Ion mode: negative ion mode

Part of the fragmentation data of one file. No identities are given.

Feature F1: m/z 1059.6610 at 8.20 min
          Peak m/z Relative intensity
           50.0503                  6
           56.0352                  8
           59.0138                  7
          212.9869                  5
          241.2172                 69
          279.2330                 81
          289.9534                  5
          466.2937                 90
          504.3091                100
          540.3300                 12
          646.0481                  6
          827.9427                  6

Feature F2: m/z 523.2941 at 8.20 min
          Peak m/z Relative intensity
           74.0248                 54
           96.9602                 25
          101.8601                  7
          223.0896                  7
          224.0687                  6
          264.1301                100
          279.2330                 68
          282.3526                  7
          372.2999                  7
          378.9797                 11
          453.2323                 47
          454.2354                  7
          504.3098                 68
          505.3126                  9

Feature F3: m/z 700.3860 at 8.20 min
          Peak m/z Relative intensity
           52.9164                  2
           96.9602                  5
          181.0540                100
          653.6338                  2

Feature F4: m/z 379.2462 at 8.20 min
          Peak m/z Relative intensity
           59.0139                  4
           96.9603                  4
          152.9366                  2
          226.1318                  2
          253.1443                  2
          290.9859                  2
          297.2436                100
          301.2144                  3
          309.9852                  2
          319.2257                  9
          335.2593                  2
          338.9871                  4
          358.9932                  3
          379.2473                 35

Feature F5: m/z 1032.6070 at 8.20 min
          Peak m/z Relative intensity
          156.1320                 36
          168.1179                 36
          253.1075                 39
          259.0470                 35
          279.2325                 79
          287.2015                100
          504.3096                 90
          512.7742                 61
          513.2708                 54
          521.2363                 55
          772.4407                 45
          772.9408                 93
          826.8021                 36
          864.2606                 37

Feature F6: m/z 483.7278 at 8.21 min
          Peak m/z Relative intensity
           96.9602                  4
          224.0619                100
          351.1636                  5
          483.7281                  6

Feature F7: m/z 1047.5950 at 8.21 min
          Peak m/z Relative intensity
           74.0250                  2
           77.9917                  1
           94.0667                  1
           96.9602                  2
          279.2325                  3
          426.0842                  2
          448.3067                 68
          528.2633                100
          623.7799                  2

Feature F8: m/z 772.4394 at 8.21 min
          Peak m/z Relative intensity
          224.0695                  9
          231.1132                  5
          253.1086                 11
          279.2328                 90
          280.2365                 12
          287.2016                100
          288.2049                 10
          504.3093                 86
          505.3118                 13
          512.7738                 37
          513.2752                 21
          521.2391                 76
          522.2422                 15
          772.4406                  8

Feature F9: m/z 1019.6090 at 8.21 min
          Peak m/z Relative intensity
          140.0121                  1
          196.0381                  8
          214.0483                  3
          259.2432                  4
          303.2329                 54
          500.2782                100

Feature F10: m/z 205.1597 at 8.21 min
          Peak m/z Relative intensity
          205.1597                100

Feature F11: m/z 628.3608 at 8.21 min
          Peak m/z Relative intensity
           59.0138                 12
           78.9591                  2
          168.0428                  2
          200.9375                  1
          223.1696                  1
          224.0704                 15
          242.0796                  5
          285.2586                  7
          329.2484                100
          340.8583                  1
          350.0946                  1
          536.6525                  1
          554.3248                 91
          572.2167                  1

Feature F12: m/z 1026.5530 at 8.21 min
          Peak m/z Relative intensity
           53.9831                  2
           75.0087                  4
          113.0243                  7
          134.9801                  2
          152.9776                  2
          287.2010                 36
          331.1910                 18
          424.6731                  3
          463.2333                 13
          507.2229                100
          902.8809                  3

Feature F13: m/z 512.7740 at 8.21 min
          Peak m/z Relative intensity
          152.9959                  3
          193.8407                  3
          224.0692                 10
          231.1133                 15
          253.1081                 26
          257.3188                  3
          279.2331                 89
          280.2368                 10
          287.2018                100
          288.2052                 11
          462.2260                  7
          504.3097                 67
          505.3139                 15
          512.7744                  7

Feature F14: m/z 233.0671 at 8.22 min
          Peak m/z Relative intensity
           79.9574                  2
           80.9653                  1
           96.9602                 11
          172.9586                  1
          214.9145                  1
          233.0676                100

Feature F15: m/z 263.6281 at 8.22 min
          Peak m/z Relative intensity
           74.0248                100
           75.0282                  2
           96.9602                 11

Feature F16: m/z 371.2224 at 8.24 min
          Peak m/z Relative intensity
           89.0429                  8
          149.0974                 21
          149.9973                  5
          163.1129                 42
          177.0924                  8
          187.8559                  6
          195.1028                 52
          304.9838                  7
          325.2170                 18
          327.2908                 20
          371.2205                100

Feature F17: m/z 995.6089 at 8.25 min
          Peak m/z Relative intensity
           52.9204                  4
           78.9592                  1
          140.0120                  1
          196.0380                  8
          214.0487                  2
          279.2329                 84
          476.2782                100
          477.2820                  1

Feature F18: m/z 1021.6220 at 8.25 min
          Peak m/z Relative intensity
           52.9205                  3
           78.9592                  1
          140.0120                  1
          196.0381                  9
          214.0486                  2
          279.2330                100
          280.2367                  2
          476.2783                 59
          477.2816                  1

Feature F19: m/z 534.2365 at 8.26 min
          Peak m/z Relative intensity
           52.9204                  3
          113.0244                  1
          120.0187                  1
          140.0120                  2
          142.9749                  1
          190.0075                  1
          196.0380                 11
          214.0482                  1
          279.2330                100
          358.3043                  1
          473.1836                  1
          476.2784                 59
          498.3284                  1
          534.2368                 42

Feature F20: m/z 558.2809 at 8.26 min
          Peak m/z Relative intensity
           52.9204                  3
           78.9591                  1
          140.0121                  2
          196.0381                 10
          214.0488                  2
          279.2331                100
          476.2785                 62
          558.2809                  1

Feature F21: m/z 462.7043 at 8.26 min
          Peak m/z Relative intensity
           78.9591                 10
           85.0297                  7
           96.9603                 14
          168.0436                  8
          224.0616                100
          279.2327                 46
          351.1634                 38
          356.9759                  7
          369.1743                  8
          402.9804                 13
          418.3398                  7
          419.3516                 10
          445.3326                 15
          449.1304                 15

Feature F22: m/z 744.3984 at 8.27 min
          Peak m/z Relative intensity
           96.9601                  3
          224.0619                100
          255.2327                  6
          281.2488                 14
          305.2475                  1
          351.1629                  5
          395.0664                  1
          471.7283                 13
          472.2302                  6
          480.3084                  1
          496.7353                 11
          497.2380                  5
          616.2974                  1
          744.4037                  3

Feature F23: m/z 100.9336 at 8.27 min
          Peak m/z Relative intensity
           83.9310                  1
          100.9337                100

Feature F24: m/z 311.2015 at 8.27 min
          Peak m/z Relative intensity
          149.0972                 26
          311.2016                100

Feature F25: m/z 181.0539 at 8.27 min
          Peak m/z Relative intensity
           96.9601                 51
          181.0540                100

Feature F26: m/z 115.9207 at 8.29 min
          Peak m/z Relative intensity
           99.9259                  4
          115.9207                100

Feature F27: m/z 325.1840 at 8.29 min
          Peak m/z Relative intensity
          183.0128                  1
          263.2379                  1
          281.2482                  2
          304.9829                  3
          305.0021                  1
          307.2281                  1
          325.1842                100

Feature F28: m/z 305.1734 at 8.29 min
          Peak m/z Relative intensity
           59.0139                 27
           63.9346                  2
          122.9491                  2
          141.0171                 29
          164.8801                  2
          197.7674                  2
          205.1600                  2
          219.0880                 18
          223.1705                100
          261.1870                  2
          264.9911                  3
          284.9969                  3
          289.1668                 10
          305.1740                 23

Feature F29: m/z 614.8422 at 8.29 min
          Peak m/z Relative intensity
           96.9603                  2
          224.0619                100
          351.1636                  4
          614.8431                 11

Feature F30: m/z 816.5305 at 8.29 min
          Peak m/z Relative intensity
          168.0431                  7
          168.8279                  3
          253.2174                  6
          255.2330                 44
          259.2426                  6
          279.2327                 22
          281.2492                 16
          303.2330                100
          480.3088                 10
          565.2883                  3
          581.9682                  3
          742.5341                 27
          766.5384                 69
